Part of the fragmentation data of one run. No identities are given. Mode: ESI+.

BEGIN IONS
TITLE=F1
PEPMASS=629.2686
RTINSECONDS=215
133.0836 40
157.0495 23
160.0401 28
170.0570 22
177.1092 66
234.0232 24
327.1383 22
419.2183 29
452.8556 20
515.2859 28
548.1505 31
626.3493 100
626.8753 45
627.3752 30
END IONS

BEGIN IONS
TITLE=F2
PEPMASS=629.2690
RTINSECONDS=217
89.0589 25
103.0301 13
124.0828 17
133.0854 16
177.1178 59
199.1252 15
221.1385 42
302.6758 14
339.7050 18
606.6149 14
626.3516 33
626.8482 21
627.3405 12
629.2769 100
END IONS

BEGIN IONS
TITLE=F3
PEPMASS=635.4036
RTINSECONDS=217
133.0851 75
160.1092 21
177.1104 100
193.0528 25
221.1378 22
239.1498 22
265.1671 29
311.0838 19
393.0437 19
445.1331 18
626.8782 20
633.3453 38
633.8500 25
635.4094 35
END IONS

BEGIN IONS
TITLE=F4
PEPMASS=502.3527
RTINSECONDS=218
103.0764 13
133.0884 33
147.1031 41
191.1294 20
205.1460 20
209.1221 14
228.2022 22
365.2445 18
397.0204 14
441.0363 14
485.3323 100
486.3306 19
500.3425 54
502.3594 74
END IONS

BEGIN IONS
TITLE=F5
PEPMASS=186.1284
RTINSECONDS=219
116.0535 30
117.9830 41
127.0957 26
145.1042 85
146.1070 34
148.8940 10
163.0176 25
163.1172 78
168.9772 35
181.1273 24
186.1324 100
END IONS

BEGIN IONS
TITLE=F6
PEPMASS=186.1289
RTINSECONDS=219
99.0629 9
127.0950 11
145.1032 37
145.9500 14
146.1113 14
158.1140 12
163.1154 31
163.1422 2
186.1308 100
END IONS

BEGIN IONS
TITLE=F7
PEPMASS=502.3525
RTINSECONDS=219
87.0461 44
89.0745 34
117.0920 41
148.1070 39
155.1013 44
203.1676 35
205.1517 36
282.9047 37
294.9042 33
385.0762 44
478.8977 37
485.3319 100
486.3389 67
500.3420 49
END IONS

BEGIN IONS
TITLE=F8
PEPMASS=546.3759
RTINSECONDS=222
103.0753 37
115.0750 33
127.0745 22
161.1214 24
163.0779 27
177.1141 34
178.1170 28
191.1209 25
340.9252 22
363.1850 31
428.0217 22
529.3535 58
530.3576 25
546.3779 100
END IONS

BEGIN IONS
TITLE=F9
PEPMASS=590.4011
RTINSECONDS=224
103.0749 35
109.0671 43
133.0858 72
147.0984 58
176.0961 33
281.9272 31
351.2413 33
407.2000 45
573.3945 36
574.3906 100
578.3005 46
578.8372 35
587.3249 60
588.4194 43
END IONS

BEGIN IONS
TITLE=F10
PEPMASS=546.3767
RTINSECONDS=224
103.0741 81
147.1025 91
191.1322 71
249.1711 91
277.2008 76
293.1966 79
313.9491 90
356.6726 90
372.1606 69
403.1696 82
430.1331 73
502.8351 86
528.3253 71
544.3785 100
END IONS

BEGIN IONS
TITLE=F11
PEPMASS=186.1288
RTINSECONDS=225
83.0877 10
99.0613 13
104.0570 13
105.9111 9
127.0947 30
128.9581 3
145.1036 49
145.9208 9
146.1025 15
162.8821 4
163.1162 100
164.0803 4
164.1229 20
186.1323 76
END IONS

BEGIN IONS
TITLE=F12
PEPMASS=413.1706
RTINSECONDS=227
117.0951 100
134.0895 60
147.1131 39
177.1458 52
193.0461 74
195.0951 63
235.1352 54
237.0841 37
239.1226 62
277.1024 34
309.0480 43
313.8816 40
327.1106 42
393.1928 55
END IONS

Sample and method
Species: Homo sapiens
Instrument: maXis
Preparation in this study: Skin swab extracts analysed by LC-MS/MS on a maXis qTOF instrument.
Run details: material: skin swab extract
Data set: skin swabs
Keywords: skin swabs, lesions
